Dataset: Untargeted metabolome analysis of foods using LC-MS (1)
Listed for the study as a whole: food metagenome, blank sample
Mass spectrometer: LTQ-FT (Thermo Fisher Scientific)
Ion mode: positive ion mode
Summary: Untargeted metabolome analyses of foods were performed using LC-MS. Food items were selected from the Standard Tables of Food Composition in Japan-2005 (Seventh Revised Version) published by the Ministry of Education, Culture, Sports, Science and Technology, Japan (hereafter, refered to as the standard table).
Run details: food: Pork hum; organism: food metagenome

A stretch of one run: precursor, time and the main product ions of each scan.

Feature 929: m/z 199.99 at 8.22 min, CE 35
194.08 (7)
182.02 (5)
173.63 (4)
158.85 (100)
82.98 (3)

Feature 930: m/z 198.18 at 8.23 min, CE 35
191.71 (41)
189.14 (28)
186.46 (33)
180.08 (71)
163.30 (11)
162.15 (19)
156.80 (100)
156.16 (34)
141.97 (16)
135.05 (13)
127.93 (30)
125.05 (20)
124.03 (16)
122.97 (9)
121.01 (28)
114.16 (60)
110.87 (89)
108.91 (19)
107.01 (47)
99.99 (36)
96.97 (70)
94.90 (44)
92.90 (42)
84.97 (22)
82.99 (81)
80.95 (35)
71.85 (12)
68.99 (38)

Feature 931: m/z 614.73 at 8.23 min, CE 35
597.96 (22)
569.62 (8)
554.87 (61)
425.32 (100)
409.32 (35)
376.60 (18)

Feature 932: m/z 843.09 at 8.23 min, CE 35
842.85 (55)
830.00 (6)
779.79 (100)

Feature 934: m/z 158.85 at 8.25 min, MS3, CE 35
128.69 (8)
116.98 (4)
115.03 (53)
96.86 (100)
94.96 (3)

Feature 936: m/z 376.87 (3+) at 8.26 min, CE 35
507.93 (6)
499.04 (2)
466.53 (4)
465.56 (100)
458.00 (2)
456.97 (33)
366.06 (2)
365.44 (13)
359.88 (7)
200.06 (6)
183.00 (6)

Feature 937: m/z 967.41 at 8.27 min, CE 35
939.29 (100)
841.45 (97)

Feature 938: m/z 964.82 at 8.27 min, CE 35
946.93 (75)
946.00 (100)
927.72 (82)
838.62 (49)
836.46 (90)
619.17 (43)
302.64 (46)

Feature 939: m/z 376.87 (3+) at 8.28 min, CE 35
508.00 (5)
499.26 (2)
466.52 (4)
465.56 (100)
457.50 (14)
456.81 (27)
366.07 (4)
365.41 (21)
199.94 (6)
182.97 (6)

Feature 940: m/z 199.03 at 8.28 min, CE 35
182.37 (18)
181.07 (53)
179.13 (10)
174.62 (17)
163.01 (27)
157.87 (100)
142.75 (19)
139.97 (7)
138.19 (5)
134.96 (23)
125.00 (5)
120.87 (23)
114.55 (9)
113.91 (12)
112.96 (5)
111.96 (7)
111.11 (9)
106.98 (16)
99.96 (16)
96.73 (59)
94.96 (9)
92.98 (16)
84.90 (4)
82.87 (29)
80.92 (15)
72.12 (13)
70.82 (7)
68.64 (9)

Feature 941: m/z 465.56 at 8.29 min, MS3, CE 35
457.50 (39)
456.79 (100)
448.48 (7)
447.85 (10)
427.96 (2)
416.83 (6)
408.50 (24)
407.36 (3)
399.34 (4)
372.35 (2)
226.22 (4)

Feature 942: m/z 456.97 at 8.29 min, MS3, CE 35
448.64 (12)
447.89 (100)
439.15 (15)
434.48 (5)
422.41 (3)
421.11 (3)
420.40 (7)
411.42 (3)
408.53 (11)
390.37 (3)
374.54 (6)
370.90 (19)
367.11 (7)
363.89 (7)
362.40 (4)
327.83 (6)
312.88 (14)
257.04 (4)
219.64 (3)
190.83 (2)

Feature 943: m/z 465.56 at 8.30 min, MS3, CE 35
457.85 (6)
457.01 (100)
448.46 (4)
447.80 (9)
430.32 (2)
417.26 (2)
408.99 (5)
408.36 (10)
407.67 (3)
399.36 (5)
370.93 (3)
226.16 (3)

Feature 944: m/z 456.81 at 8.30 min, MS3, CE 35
449.03 (5)
447.98 (100)
443.34 (5)
440.06 (3)
439.30 (9)
435.07 (12)
434.28 (22)
429.88 (4)
428.44 (4)
425.37 (3)
419.60 (4)
416.72 (7)
413.51 (12)
408.46 (3)
405.21 (3)
399.29 (24)
391.09 (3)
390.42 (2)
383.93 (3)
381.76 (4)
374.68 (4)
371.12 (11)
297.24 (4)
226.18 (4)

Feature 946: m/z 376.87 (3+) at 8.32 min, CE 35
508.51 (3)
498.92 (4)
466.45 (3)
465.50 (100)
456.97 (46)
365.45 (22)
359.66 (3)
200.06 (8)
183.03 (5)

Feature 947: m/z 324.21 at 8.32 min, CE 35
268.21 (100)
212.11 (3)

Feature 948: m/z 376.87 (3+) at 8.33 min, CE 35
508.12 (3)
499.07 (4)
466.53 (8)
465.54 (100)
457.86 (7)
456.93 (37)
366.09 (3)
365.40 (18)
359.57 (3)
200.02 (9)
183.07 (4)
166.07 (2)

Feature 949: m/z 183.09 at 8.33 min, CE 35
176.92 (2)
164.91 (100)
159.78 (2)
146.90 (49)
141.85 (66)
129.04 (10)

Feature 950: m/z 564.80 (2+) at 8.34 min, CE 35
930.56 (17)
929.65 (36)
913.61 (6)
912.67 (8)
895.61 (2)
810.42 (2)
797.48 (6)
705.34 (5)
577.63 (2)
556.98 (25)
556.32 (83)
547.57 (25)
546.79 (4)
526.90 (3)
521.11 (4)
508.17 (9)
505.47 (2)
499.10 (19)
482.94 (2)
465.44 (100)
457.42 (5)
456.79 (24)
447.89 (5)
399.51 (5)
361.74 (3)
226.22 (2)
200.00 (11)
183.10 (3)

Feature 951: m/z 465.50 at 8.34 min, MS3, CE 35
457.43 (32)
456.76 (100)
447.89 (13)
417.07 (7)
413.33 (2)
408.45 (15)
399.52 (8)
393.03 (2)
370.96 (6)
226.10 (4)

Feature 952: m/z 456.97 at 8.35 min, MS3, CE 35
448.82 (13)
447.91 (100)
439.56 (7)
438.91 (21)
434.33 (35)
430.20 (3)
425.32 (10)
420.97 (11)
413.69 (11)
412.48 (2)
408.41 (14)
399.48 (12)
390.53 (13)
388.55 (4)
383.59 (4)
370.77 (9)
361.98 (2)
354.40 (4)
297.13 (4)
240.96 (6)
226.64 (2)
190.11 (3)

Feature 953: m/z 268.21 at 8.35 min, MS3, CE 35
252.15 (6)
212.07 (100)

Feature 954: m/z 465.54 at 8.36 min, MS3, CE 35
457.89 (8)
456.97 (100)
448.52 (3)
447.77 (6)
429.53 (2)
417.01 (5)
413.18 (3)
408.91 (6)
408.19 (10)
399.63 (5)
226.17 (2)

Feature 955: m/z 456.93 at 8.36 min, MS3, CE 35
448.85 (16)
448.01 (100)
440.19 (3)
439.08 (20)
434.94 (11)
434.30 (11)
428.62 (6)
422.29 (5)
420.89 (2)
419.94 (6)
417.48 (2)
415.69 (3)
413.44 (3)
408.59 (7)
405.36 (2)
401.88 (4)
399.31 (10)
397.15 (3)
392.58 (3)
390.50 (4)
370.99 (20)
362.12 (8)
355.50 (3)
352.71 (4)
306.28 (5)
299.26 (4)
269.11 (3)
226.13 (5)

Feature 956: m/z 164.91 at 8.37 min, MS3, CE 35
146.98 (100)
128.84 (26)
98.85 (5)
68.70 (7)

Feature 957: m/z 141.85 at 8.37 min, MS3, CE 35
113.81 (4)
97.78 (100)

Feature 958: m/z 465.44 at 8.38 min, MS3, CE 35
457.51 (25)
456.91 (100)
448.27 (13)
434.61 (4)
416.82 (5)
413.40 (11)
412.75 (3)
408.75 (3)
407.99 (5)
399.25 (6)
370.98 (15)
298.10 (2)
226.42 (5)

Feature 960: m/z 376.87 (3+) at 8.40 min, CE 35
556.39 (2)
508.10 (5)
499.00 (4)
466.41 (3)
465.54 (100)
456.92 (37)
365.46 (18)
359.65 (3)
200.07 (5)
183.04 (4)
166.03 (2)

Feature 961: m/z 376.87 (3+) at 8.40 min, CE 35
507.88 (3)
499.59 (2)
498.90 (3)
466.42 (7)
465.51 (100)
457.89 (5)
457.01 (32)
371.26 (3)
365.58 (22)
360.04 (4)
347.50 (2)
200.00 (8)
183.00 (4)

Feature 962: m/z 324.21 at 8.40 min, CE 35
268.13 (100)
212.19 (2)
